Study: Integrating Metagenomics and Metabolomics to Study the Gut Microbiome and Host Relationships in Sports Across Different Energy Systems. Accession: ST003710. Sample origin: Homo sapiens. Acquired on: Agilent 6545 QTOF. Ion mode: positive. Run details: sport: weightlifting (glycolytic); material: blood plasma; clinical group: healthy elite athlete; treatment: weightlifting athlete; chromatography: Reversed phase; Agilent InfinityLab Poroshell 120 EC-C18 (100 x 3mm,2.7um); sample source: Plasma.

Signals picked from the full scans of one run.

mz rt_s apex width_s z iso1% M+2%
455.375 920 4.0e3 6 - - -
477.356 920 3.9e3 5 - - -
848.650 920 2.0e3 41 - - -
700.527 920 2.0e3 31 - - -
746.672 920 2.0e3 11 - - -
656.495 920 1.4e3 9 - - -
469.390 921 2.1e3 8 - - -
522.423 921 1.9e3 10 - - -
744.697 921 1.3e3 8 - - -
757.621 922 8.6e3 126 - - -
742.536 922 5.5e3 22 - - -
133.086 922 4.2e3 68 - - -
734.613 922 3.8e3 37 - - -
803.502 922 2.5e3 11 - - -
836.543 922 1.7e3 7 - - -
885.506 922 1.3e3 7 - - -
584.474 923 6.9e3 6 - - -
265.253 923 3.3e3 5 - - -
748.580 923 2.1e3 13 - - -
496.341 923 2.1e3 15 - - -
283.262 923 1.5e3 15 - - -
826.585 923 1.3e3 8 - - -
825.484 924 6.4e3 32 1 62 -
184.099 924 4.4e3 73 - - -
736.576 924 2.7e3 83 - - -
262.254 924 2.5e3 23 - - -
764.523 924 2.1e3 7 - - -
888.521 924 2.1e3 35 - - -
850.613 924 1.7e3 14 - - -
540.448 925 8.1e3 5 1 31 -
264.270 925 4.0e3 27 - - -
768.702 925 1.7e3 9 - - -
726.613 926 3.5e3 11 - - -
747.574 926 2.4e3 4 - - -
776.585 926 2.3e3 9 1 64 -
785.492 926 2.1e3 12 - - -
739.517 927 5.8e3 23 - - -
823.470 927 3.9e3 27 1 74 -
117.091 927 1.9e3 16 - - -
77.039 927 1.4e3 4 - - -
